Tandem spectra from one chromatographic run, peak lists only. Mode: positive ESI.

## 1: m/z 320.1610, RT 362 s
#1 139.007 89
#2 154.122 93
#3 166.017 97
#4 168.135 157
#5 184.028 86
#6 196.133 671
#7 237.087 84
#8 242.065 145
#9 255.102 323
#10 273.110 383
#11 300.146 999
#12 309.150 551
#13 318.155 119
#14 320.157 822

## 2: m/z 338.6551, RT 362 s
#1 166.017 225
#2 196.132 771
#3 256.108 385
#4 263.138 228
#5 264.088 270
#6 273.112 602
#7 292.127 232
#8 300.145 610
#9 308.766 240
#10 309.149 359
#11 318.152 251
#12 318.654 344
#13 320.156 999
#14 320.659 703

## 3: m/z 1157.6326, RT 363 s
#1 125.043 93
#2 395.226 91
#3 403.247 87
#4 455.296 102
#5 561.645 98
#6 582.308 376
#7 583.308 191
#8 598.286 999
#9 599.292 357
#10 600.296 128
#11 601.291 109
#12 610.281 97
#13 1126.587 98
#14 1142.650 87

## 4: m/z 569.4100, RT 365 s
#1 109.062 597
#2 123.114 767
#3 158.965 646
#4 226.950 597
#5 353.689 548
#6 354.186 670
#7 359.212 573
#8 373.147 682
#9 396.223 597
#10 451.152 682
#11 496.245 585
#12 530.730 670
#13 533.494 634
#14 567.277 999

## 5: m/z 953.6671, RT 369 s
#1 142.062 32
#2 246.152 37
#3 355.154 34
#4 365.163 31
#5 394.327 103
#6 469.232 39
#7 582.313 999
#8 582.382 37
#9 583.318 410
#10 583.664 30
#11 584.323 160
#12 793.856 34
#13 861.868 36
#14 953.671 32

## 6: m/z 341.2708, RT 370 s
#1 158.963 89
#2 172.112 74
#3 205.057 74
#4 273.067 89
#5 299.768 82
#6 300.147 168
#7 300.909 74
#8 309.151 127
#9 320.157 99
#10 320.658 99
#11 321.160 80
#12 329.655 97
#13 339.242 83
#14 341.266 999

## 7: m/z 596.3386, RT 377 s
#1 162.089 69
#2 176.146 70
#3 263.141 65
#4 363.190 161
#5 375.373 64
#6 383.195 67
#7 383.230 75
#8 385.216 65
#9 401.201 70
#10 419.812 65
#11 447.200 79
#12 471.871 68
#13 550.242 76
#14 596.330 999

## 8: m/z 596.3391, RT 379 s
#1 196.132 40
#2 250.103 33
#3 263.135 77
#4 363.189 239
#5 364.189 35
#6 365.192 23
#7 383.195 74
#8 384.195 46
#9 401.206 56
#10 476.271 25
#11 483.246 44
#12 484.250 18
#13 568.346 22
#14 596.331 999

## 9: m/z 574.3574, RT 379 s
#1 132.102 37
#2 168.138 78
#3 186.149 222
#4 187.153 65
#5 196.133 269
#6 214.143 289
#7 234.148 50
#8 262.141 61
#9 331.222 62
#10 347.234 38
#11 362.196 88
#12 447.286 79
#13 546.353 51
#14 574.350 999

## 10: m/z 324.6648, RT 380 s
#1 196.132 625
#2 197.135 211
#3 251.109 109
#4 269.119 377
#5 278.104 138
#6 285.278 123
#7 287.126 429
#8 306.708 154
#9 307.154 491
#10 307.663 163
#11 313.312 98
#12 315.658 999
#13 316.159 217
#14 324.664 266

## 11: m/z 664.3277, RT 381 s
#1 244.134 64
#2 263.133 40
#3 281.142 39
#4 363.190 128
#5 364.188 53
#6 384.198 32
#7 476.270 36
#8 483.244 58
#9 498.251 37
#10 596.330 999
#11 597.333 458
#12 598.338 107
#13 599.336 29
#14 618.310 56

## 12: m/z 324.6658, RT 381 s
#1 156.033 116
#2 161.029 105
#3 166.018 92
#4 168.138 281
#5 196.132 999
#6 197.139 134
#7 242.083 112
#8 269.116 449
#9 287.127 341
#10 290.108 91
#11 305.137 93
#12 307.153 657
#13 315.656 600
#14 316.158 249

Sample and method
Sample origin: Cyanobacteria
Mass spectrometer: maXis
Preparation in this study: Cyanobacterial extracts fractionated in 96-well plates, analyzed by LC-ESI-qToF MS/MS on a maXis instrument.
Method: LC-ESI-qToF MS/MS, maXis
Study: Cyanobacteria
